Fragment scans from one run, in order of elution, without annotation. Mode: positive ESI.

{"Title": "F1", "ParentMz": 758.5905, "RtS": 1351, "x": [86.0965,124.9991,184.0727,236.1485,281.0504,474.3788,520.3624,758.5891], "h": [3,4,100,20,5,11,7,43]}

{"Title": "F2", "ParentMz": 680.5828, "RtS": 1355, "x": [81.0701,85.0285,144.1018,236.1478,680.5793], "h": [5,83,12,10,100]}

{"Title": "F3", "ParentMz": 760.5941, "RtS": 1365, "x": [101.0711,184.0731,236.1487,498.3788,758.5845,760.5972], "h": [100,49,5,4,5,15]}

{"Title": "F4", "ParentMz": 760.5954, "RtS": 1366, "x": [101.0711,184.0730,236.1488,498.3779,758.5862,760.5977], "h": [100,49,4,4,4,17]}

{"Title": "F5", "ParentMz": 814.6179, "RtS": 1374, "x": [104.1072,184.0730,192.1224,814.6174], "h": [13,17,2,100]}

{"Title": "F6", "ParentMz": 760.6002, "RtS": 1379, "x": [86.0963,124.9995,184.0728,236.1491,498.3787,758.5665,760.6005], "h": [4,3,100,9,11,4,40]}

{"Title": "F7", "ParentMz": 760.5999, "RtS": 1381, "x": [86.0967,184.0731,498.3781,758.5699,760.6028], "h": [5,100,12,6,41]}

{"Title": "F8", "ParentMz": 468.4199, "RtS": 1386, "x": [83.0859,97.1013,121.1016,468.4200], "h": [13,13,2,100]}

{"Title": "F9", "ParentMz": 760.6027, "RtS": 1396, "x": [124.9998,184.0735,236.1496,474.3791,498.3795,500.3954,760.6045], "h": [4,100,18,3,10,5,61]}

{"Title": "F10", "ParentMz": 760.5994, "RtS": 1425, "x": [86.0967,125.0000,184.0727,185.0761,236.1486,474.3790,522.3787,758.5681,760.6014], "h": [4,3,100,5,11,6,10,2,31]}

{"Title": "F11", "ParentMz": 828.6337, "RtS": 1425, "x": [104.1071,132.1017,184.0728,826.5973,828.6320], "h": [78,26,81,6,100]}

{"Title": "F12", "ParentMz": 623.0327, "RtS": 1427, "x": [184.0731,331.9525,393.9688,475.9922,540.0060,623.0318], "h": [100,11,11,14,28,35]}

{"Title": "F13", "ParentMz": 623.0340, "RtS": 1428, "x": [86.0963,184.0729,331.9521,393.9704,540.0068,623.0284], "h": [8,100,11,13,28,39]}

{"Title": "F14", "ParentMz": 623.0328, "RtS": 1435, "x": [86.0965,184.0730,393.9695,455.9879,540.0066,623.0308], "h": [7,100,17,11,32,44]}

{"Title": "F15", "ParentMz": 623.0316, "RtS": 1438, "x": [124.9996,184.0727,331.9529,393.9702,540.0048,623.0320], "h": [7,100,14,25,36,47]}

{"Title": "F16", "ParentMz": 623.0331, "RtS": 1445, "x": [184.0727,289.9432,331.9536,393.9717,455.9861,540.0058,623.0314], "h": [52,19,29,38,32,79,100]}

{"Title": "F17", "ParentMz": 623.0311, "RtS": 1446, "x": [184.0735,289.9430,291.9381,331.9525,393.9697,455.9890,540.0058,623.0301], "h": [46,24,11,28,41,31,92,100]}

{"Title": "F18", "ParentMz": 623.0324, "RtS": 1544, "x": [269.9376,331.9525,351.9594,393.9708,475.9955,540.0059], "h": [23,37,34,75,62,100]}

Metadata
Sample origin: Orbicella faveolata
Mass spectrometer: impact II
Study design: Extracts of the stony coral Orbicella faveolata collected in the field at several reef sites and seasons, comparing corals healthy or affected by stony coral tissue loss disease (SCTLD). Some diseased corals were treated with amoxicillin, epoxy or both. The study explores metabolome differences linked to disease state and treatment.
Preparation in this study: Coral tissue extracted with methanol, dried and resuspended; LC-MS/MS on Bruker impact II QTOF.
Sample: setting: Sand; health: healthy (SCTLD absent); treatment: amoxicillin; material: coral tissue extract; time: Summer
Data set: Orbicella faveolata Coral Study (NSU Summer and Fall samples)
